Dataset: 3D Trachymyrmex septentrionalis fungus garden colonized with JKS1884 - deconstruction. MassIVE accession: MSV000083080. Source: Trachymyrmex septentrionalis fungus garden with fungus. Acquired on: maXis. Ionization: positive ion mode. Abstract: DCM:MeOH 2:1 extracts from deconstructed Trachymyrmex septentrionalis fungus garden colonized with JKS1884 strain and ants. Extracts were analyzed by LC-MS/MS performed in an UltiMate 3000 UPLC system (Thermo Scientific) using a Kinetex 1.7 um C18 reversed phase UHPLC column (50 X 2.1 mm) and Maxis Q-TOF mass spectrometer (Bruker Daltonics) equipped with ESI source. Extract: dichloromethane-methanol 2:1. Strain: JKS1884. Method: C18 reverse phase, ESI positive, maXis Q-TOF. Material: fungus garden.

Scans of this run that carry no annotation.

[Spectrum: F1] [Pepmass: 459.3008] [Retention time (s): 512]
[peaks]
147.1163 = 4
235.0515 = 100
236.0547 = 10
237.0583 = 5
291.1142 = 94
292.1183 = 20
347.1750 = 68
348.1795 = 15
349.1859 = 3
403.2411 = 3

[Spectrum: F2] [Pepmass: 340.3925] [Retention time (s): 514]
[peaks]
97.1030 = 1
100.0757 = 1
109.1023 = 2
111.1164 = 1
114.0927 = 1
121.0989 = 1
128.1079 = 1
135.1190 = 1
139.1102 = 1
177.1626 = 1
254.2827 = 1
255.2923 = 1
267.2746 = 1
303.3118 = 1
321.3258 = 1
338.3408 = 13
340.3932 = 100

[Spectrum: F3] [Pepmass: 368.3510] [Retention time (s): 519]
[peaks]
112.0752 = 4
116.0730 = 10
144.0993 = 7
151.1084 = 4
199.1491 = 6
228.2329 = 4
268.2939 = 7
280.2637 = 6
280.3008 = 43
281.3094 = 7
282.3141 = 32
296.3351 = 11
298.3094 = 18
299.3163 = 6
308.3292 = 23
312.3263 = 100
326.3484 = 5
326.3729 = 5
338.3444 = 18
339.3385 = 4
366.4094 = 11
368.3495 = 94

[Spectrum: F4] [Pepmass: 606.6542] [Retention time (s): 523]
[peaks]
138.1030 = 1
230.1536 = 1
257.2243 = 1
267.2682 = 3
268.2988 = 2
270.3144 = 1
284.3230 = 1
291.1173 = 2
296.3307 = 3
301.3371 = 1
307.1527 = 2
322.1753 = 1
323.3293 = 8
324.3244 = 2
340.3943 = 2
447.2560 = 1
546.4186 = 1
560.2626 = 1
590.6420 = 2
591.6665 = 2
604.6292 = 2
606.6552 = 100

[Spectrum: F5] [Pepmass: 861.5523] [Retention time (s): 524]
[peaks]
149.0624 = 10
163.1140 = 12
208.2058 = 16
219.1673 = 9
259.1691 = 26
260.1708 = 11
267.1176 = 14
283.0239 = 8
415.1750 = 92
416.1790 = 21
471.2363 = 100
472.2423 = 12
473.2380 = 9
527.2986 = 52
528.3010 = 18
563.2244 = 15
581.2433 = 17
582.2372 = 7
619.2972 = 17
675.3503 = 14
676.3525 = 8
731.4247 = 10

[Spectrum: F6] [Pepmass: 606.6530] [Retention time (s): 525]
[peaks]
107.0853 = 1
169.1583 = 1
191.1414 = 2
221.2131 = 1
241.1251 = 1
262.1460 = 1
267.2682 = 2
284.3246 = 2
297.3272 = 1
308.1418 = 1
323.3273 = 6
352.3988 = 2
439.1976 = 5
495.2674 = 15
496.2661 = 7
497.2835 = 3
551.3242 = 6
552.3270 = 3
590.4354 = 1
590.6586 = 4
604.6392 = 2
606.6536 = 100

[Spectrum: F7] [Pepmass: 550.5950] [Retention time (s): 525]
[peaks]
109.1050 = 2
123.1148 = 2
165.1646 = 2
267.2675 = 23
268.2691 = 3
270.3198 = 3
271.3163 = 3
282.2766 = 2
282.3157 = 3
283.3207 = 2
284.3298 = 5
296.2635 = 2
296.3294 = 29
297.3341 = 5
298.3475 = 3
300.3264 = 4
356.3772 = 2
393.1637 = 2
534.6115 = 7
548.5856 = 6
548.6122 = 5
550.5964 = 100

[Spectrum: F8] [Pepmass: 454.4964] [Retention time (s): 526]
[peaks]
282.3178 = 5
300.3241 = 100
301.3291 = 20
302.3309 = 5
452.5182 = 44

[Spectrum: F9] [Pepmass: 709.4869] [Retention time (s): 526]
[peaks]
123.1189 = 15
135.1193 = 14
161.1412 = 13
181.0488 = 15
191.1097 = 16
240.0599 = 23
253.0645 = 28
265.1401 = 21
272.2543 = 16
276.2687 = 100
277.2718 = 26
365.1518 = 15
377.2563 = 15
379.1772 = 15
449.2883 = 15
461.3561 = 23
489.3566 = 17
495.2790 = 12
539.3724 = 28
561.3919 = 14
562.3745 = 14
707.4941 = 14

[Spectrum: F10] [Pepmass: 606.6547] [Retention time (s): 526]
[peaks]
119.0892 = 1
157.1586 = 1
195.0984 = 1
227.0908 = 2
265.2552 = 2
267.2722 = 4
284.3307 = 2
291.1136 = 2
296.3333 = 2
323.3421 = 2
340.3859 = 2
341.3826 = 1
345.3033 = 1
347.1722 = 3
352.3792 = 1
442.2888 = 1
495.2617 = 3
553.3624 = 1
590.6467 = 2
604.4241 = 1
604.6414 = 3
606.6542 = 100

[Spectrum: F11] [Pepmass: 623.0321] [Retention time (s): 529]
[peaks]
287.9478 = 4
289.9439 = 8
329.9590 = 6
331.9530 = 12
333.9526 = 5
351.9601 = 10
353.9523 = 5
373.9650 = 5
393.9713 = 27
395.9665 = 5
413.9782 = 18
415.9713 = 16
455.9869 = 20
457.9850 = 7
475.9930 = 25
477.9887 = 45
540.0061 = 100
541.0077 = 12
558.0177 = 36
559.0209 = 4
620.7067 = 19
623.0327 = 99

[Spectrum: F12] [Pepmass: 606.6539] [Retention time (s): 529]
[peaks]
97.0649 = 2
133.1078 = 2
137.0972 = 2
173.1259 = 2
178.0571 = 2
195.1004 = 2
213.0382 = 2
223.0977 = 2
267.2715 = 5
295.2993 = 2
296.3319 = 2
323.3310 = 7
340.3865 = 2
352.3958 = 2
354.3759 = 2
590.6697 = 3
591.6502 = 2
602.4363 = 2
603.4372 = 2
603.4689 = 2
604.6389 = 7
606.6549 = 100
